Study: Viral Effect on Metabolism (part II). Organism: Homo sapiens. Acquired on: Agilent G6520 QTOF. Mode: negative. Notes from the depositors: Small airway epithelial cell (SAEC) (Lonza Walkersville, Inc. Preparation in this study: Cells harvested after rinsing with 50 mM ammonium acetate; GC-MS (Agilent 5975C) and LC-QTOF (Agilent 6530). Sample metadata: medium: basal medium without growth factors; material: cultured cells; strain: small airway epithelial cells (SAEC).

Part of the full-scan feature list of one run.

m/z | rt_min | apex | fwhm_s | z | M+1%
211.135 | 2.41 | 1.1e3 | 7 | - | -
614.452 | 2.41 | 1.1e3 | 13 | - | -
774.548 | 2.42 | 3.3e3 | 11 | 1 | 56
733.544 | 2.42 | 3.2e3 | 5 | - | -
734.537 | 2.42 | 2.6e3 | 6 | - | -
278.175 | 2.42 | 2.2e3 | 5 | - | -
580.360 | 2.42 | 1.8e3 | 4 | - | -
303.205 | 2.42 | 1.3e3 | 4 | - | -
352.855 | 2.42 | 1.2e3 | 92 | - | -
461.303 | 2.42 | 1.2e3 | 7 | - | -
212.075 | 2.42 | 1.1e3 | 21 | - | -
554.342 | 2.44 | 3.0e3 | 4 | - | -
433.295 | 2.44 | 2.5e3 | 12 | - | -
581.367 | 2.44 | 2.1e3 | 9 | - | -
582.362 | 2.44 | 1.9e3 | 6 | - | -
556.325 | 2.44 | 1.7e3 | 5 | - | -
771.567 | 2.44 | 1.1e3 | 20 | - | -
356.103 | 2.47 | 2.6e3 | 9 | - | -
894.941 | 2.47 | 2.4e3 | 8 | - | -
296.082 | 2.47 | 1.7e3 | 10 | - | -
344.981 | 2.47 | 1.3e3 | 8 | - | -
494.971 | 2.47 | 1.2e3 | 6 | - | -
794.949 | 2.49 | 3.0e3 | 8 | - | -
844.944 | 2.49 | 2.7e3 | 9 | - | -
116.963 | 2.49 | 1.6e3 | 28 | - | -
407.276 | 2.49 | 1.4e3 | 10 | - | -
775.545 | 2.49 | 1.3e3 | 7 | - | -
746.526 | 2.51 | 3.3e3 | 7 | 1 | 43
736.504 | 2.51 | 1.1e3 | 6 | 1 | 66
730.560 | 2.52 | 1.7e3 | 21 | - | -
125.016 | 2.54 | 1.2e3 | 26 | - | -
236.177 | 2.56 | 1.1e3 | 24 | - | -
670.479 | 2.57 | 2.9e3 | 12 | 1 | 44
287.097 | 2.57 | 1.5e3 | 25 | - | -
782.507 | 2.59 | 1.3e3 | 5 | - | -
181.064 | 2.59 | 1.2e3 | 6 | - | -
185.153 | 2.59 | 1.2e3 | 75 | - | -
662.475 | 2.59 | 1.1e3 | 9 | 1 | 44
660.460 | 2.61 | 2.8e3 | 9 | 1 | 37
746.542 | 2.61 | 2.0e3 | 10 | - | -
644.463 | 2.62 | 2.7e3 | 10 | 1 | 48
646.479 | 2.62 | 1.2e3 | 10 | 1 | 46
388.816 | 2.62 | 1.2e3 | 34 | - | -
194.939 | 2.62 | 1.1e3 | 28 | - | -
477.321 | 2.64 | 1.1e3 | 9 | - | -
263.039 | 2.66 | 1.3e3 | 7 | - | -
844.945 | 2.67 | 2.6e3 | 18 | 1 | 26
794.950 | 2.69 | 3.4e3 | 21 | - | -
744.952 | 2.71 | 3.3e3 | 11 | - | -
353.049 | 2.71 | 3.0e3 | 7 | - | -
755.573 | 2.71 | 1.6e3 | 12 | - | -
165.022 | 2.71 | 1.4e3 | 33 | - | -
494.968 | 2.72 | 2.6e3 | 46 | - | -
756.581 | 2.72 | 1.8e3 | 10 | - | -
311.165 | 2.72 | 1.5e3 | 7 | - | -
212.072 | 2.72 | 1.1e3 | 34 | - | -
409.275 | 2.72 | 1.1e3 | 24 | - | -
558.318 | 2.74 | 1.5e3 | 7 | - | -
389.156 | 2.74 | 1.4e3 | 8 | - | -
361.005 | 2.74 | 1.1e3 | 16 | - | -
694.955 | 2.76 | 3.1e3 | 12 | 1 | 19
530.290 | 2.77 | 2.9e3 | 7 | 1 | 46
341.104 | 2.77 | 1.5e3 | 23 | - | -
644.958 | 2.79 | 2.8e3 | 15 | - | -
564.400 | 2.79 | 2.1e3 | 9 | 1 | 40
144.991 | 2.79 | 1.1e3 | 19 | - | -
562.383 | 2.81 | 2.1e3 | 8 | - | -
528.273 | 2.81 | 1.8e3 | 7 | 1 | 49
659.508 | 2.81 | 1.6e3 | 9 | - | -
817.501 | 2.81 | 1.4e3 | 7 | - | -
580.962 | 2.81 | 1.1e3 | 50 | - | -
594.962 | 2.82 | 2.9e3 | 22 | - | -
394.974 | 2.82 | 2.3e3 | 52 | - | -
201.035 | 2.82 | 1.2e3 | 25 | - | -
804.584 | 2.82 | 1.1e3 | 16 | - | -
330.979 | 2.86 | 3.3e3 | 54 | - | -
530.966 | 2.86 | 1.7e3 | 20 | - | -
787.543 | 2.86 | 1.3e3 | 9 | 1 | 63
275.106 | 2.86 | 1.2e3 | 25 | - | -
544.964 | 2.87 | 2.5e3 | 36 | - | -
176.984 | 2.87 | 1.4e3 | 37 | - | -
785.517 | 2.87 | 1.2e3 | 5 | - | -
761.548 | 2.87 | 1.1e3 | 15 | - | -
480.969 | 2.89 | 2.0e3 | 36 | - | -
759.518 | 2.89 | 1.9e3 | 10 | 1 | 57
344.980 | 2.89 | 1.8e3 | 36 | - | -
765.476 | 2.89 | 1.5e3 | 5 | - | -
596.333 | 2.89 | 1.3e3 | 11 | 1 | 53
766.523 | 2.89 | 1.2e3 | 11 | - | -
407.276 | 2.89 | 1.1e3 | 73 | - | -
254.076 | 2.91 | 1.1e3 | 42 | - | -
153.017 | 2.92 | 1.4e3 | 40 | - | -
275.102 | 2.92 | 1.3e3 | 15 | - | -
286.103 | 2.96 | 3.1e3 | 102 | - | -
351.222 | 2.96 | 2.5e3 | 9 | - | -
395.247 | 2.96 | 2.0e3 | 8 | - | -
365.258 | 2.96 | 1.5e3 | 17 | - | -
693.468 | 2.97 | 2.7e3 | 12 | 1 | 41
335.224 | 2.97 | 2.2e3 | 8 | - | -
691.453 | 2.99 | 3.2e3 | 9 | 1 | 48
430.973 | 2.99 | 2.4e3 | 54 | - | -
526.288 | 2.99 | 2.0e3 | 14 | - | -
528.307 | 2.99 | 1.6e3 | 9 | - | -
425.257 | 3.01 | 2.1e3 | 10 | 1 | 34
469.283 | 3.01 | 1.5e3 | 10 | - | -
531.314 | 3.01 | 1.2e3 | 6 | - | -
444.971 | 3.02 | 2.5e3 | 50 | - | -
501.278 | 3.02 | 2.2e3 | 13 | - | -
458.267 | 3.02 | 1.2e3 | 14 | - | -
125.020 | 3.02 | 1.2e3 | 11 | - | -
388.814 | 3.02 | 1.1e3 | 61 | - | -
365.111 | 3.02 | 1.1e3 | 28 | - | -
498.261 | 3.04 | 1.2e3 | 21 | - | -
391.248 | 3.04 | 1.1e3 | 8 | - | -
411.240 | 3.06 | 1.4e3 | 8 | - | -
458.262 | 3.06 | 1.3e3 | 7 | - | -
221.018 | 3.06 | 1.3e3 | 34 | - | -
380.976 | 3.07 | 2.7e3 | 55 | - | -
453.279 | 3.07 | 1.8e3 | 15 | - | -
485.276 | 3.09 | 1.6e3 | 12 | - | -
368.980 | 3.09 | 1.5e3 | 12 | - | -
475.278 | 3.09 | 1.1e3 | 17 | - | -
441.252 | 3.11 | 2.0e3 | 12 | - | -
323.196 | 3.11 | 1.4e3 | 9 | - | -
474.262 | 3.12 | 2.6e3 | 13 | - | -
201.036 | 3.12 | 2.1e3 | 48 | - | -
299.131 | 3.14 | 3.2e3 | 9 | 1 | 22
130.063 | 3.14 | 2.9e3 | 15 | - | -
237.091 | 3.14 | 1.7e3 | 45 | - | -
363.219 | 3.14 | 1.3e3 | 9 | - | -
715.509 | 3.14 | 1.1e3 | 20 | - | -
349.204 | 3.16 | 2.2e3 | 10 | - | -
448.256 | 3.16 | 1.5e3 | 20 | - | -
421.403 | 3.16 | 1.5e3 | 9 | - | -
287.101 | 3.17 | 1.4e3 | 44 | - | -
395.387 | 3.19 | 1.8e3 | 11 | - | -
818.581 | 3.19 | 1.3e3 | 31 | - | -
427.124 | 3.19 | 1.2e3 | 47 | - | -
274.053 | 3.21 | 1.8e3 | 54 | - | -
430.977 | 3.21 | 1.7e3 | 12 | - | -
194.989 | 3.21 | 1.3e3 | 11 | - | -
334.143 | 3.21 | 1.1e3 | 46 | - | -
744.550 | 3.22 | 1.5e3 | 14 | - | -
165.022 | 3.22 | 1.4e3 | 43 | - | -
351.098 | 3.22 | 1.2e3 | 39 | - | -
345.090 | 3.24 | 1.2e3 | 48 | - | -
432.261 | 3.24 | 1.2e3 | 33 | - | -
271.027 | 3.26 | 1.2e3 | 27 | - | -
307.084 | 3.26 | 1.2e3 | 8 | - | -
400.198 | 3.27 | 1.9e3 | 9 | - | -
153.017 | 3.27 | 1.4e3 | 32 | - | -
125.015 | 3.27 | 1.3e3 | 12 | - | -
460.242 | 3.27 | 1.2e3 | 10 | - | -
433.288 | 3.29 | 1.3e3 | 14 | - | -
251.143 | 3.31 | 2.5e3 | 3 | - | -
344.982 | 3.31 | 1.7e3 | 22 | - | -
432.266 | 3.31 | 1.2e3 | 12 | - | -
244.986 | 3.34 | 1.6e3 | 26 | - | -
237.099 | 3.34 | 1.6e3 | 13 | - | -
289.073 | 3.34 | 1.3e3 | 36 | - | -
255.027 | 3.34 | 1.2e3 | 56 | - | -
183.011 | 3.36 | 2.2e3 | 26 | - | -
257.047 | 3.36 | 1.8e3 | 51 | - | -
85.030 | 3.37 | 3.5e3 | 94 | - | -
341.271 | 3.37 | 1.6e3 | 7 | - | -
361.006 | 3.37 | 1.6e3 | 46 | - | -
248.053 | 3.37 | 1.3e3 | 16 | - | -
198.072 | 3.37 | 1.3e3 | 6 | - | -
263.102 | 3.37 | 1.1e3 | 28 | - | -
341.267 | 3.39 | 1.7e3 | 10 | - | -
224.086 | 3.39 | 1.3e3 | 8 | - | -
194.989 | 3.41 | 1.5e3 | 11 | - | -
307.158 | 3.41 | 1.4e3 | 9 | - | -
135.971 | 3.41 | 1.3e3 | 56 | - | -
581.365 | 3.41 | 1.2e3 | 110 | - | -
240.079 | 3.41 | 1.2e3 | 51 | - | -
339.325 | 3.42 | 1.9e3 | 14 | 1 | 32
401.116 | 3.42 | 1.3e3 | 33 | - | -
607.383 | 3.42 | 1.2e3 | 68 | - | -
446.238 | 3.42 | 1.1e3 | 6 | - | -
257.049 | 3.44 | 1.3e3 | 11 | - | -
212.087 | 3.46 | 3.2e3 | 11 | - | -
334.147 | 3.46 | 1.1e3 | 8 | - | -
221.020 | 3.47 | 1.2e3 | 15 | - | -
359.116 | 3.47 | 1.1e3 | 15 | - | -
546.172 | 3.47 | 1.1e3 | 28 | - | -
130.992 | 3.49 | 3.3e3 | 54 | - | -
356.172 | 3.49 | 3.0e3 | 45 | - | -
337.310 | 3.49 | 2.1e3 | 11 | - | -
282.032 | 3.49 | 1.3e3 | 23 | - | -
433.288 | 3.49 | 1.2e3 | 6 | - | -
138.020 | 3.49 | 1.2e3 | 47 | - | -
170.080 | 3.51 | 1.8e3 | 23 | - | -
356.264 | 3.52 | 2.1e3 | 14 | - | -
313.237 | 3.52 | 1.8e3 | 11 | - | -
365.260 | 3.52 | 1.5e3 | 10 | - | -
223.098 | 3.52 | 1.2e3 | 10 | - | -
335.293 | 3.52 | 1.1e3 | 11 | - | -
355.285 | 3.54 | 1.7e3 | 9 | - | -
261.058 | 3.54 | 1.7e3 | 51 | - | -
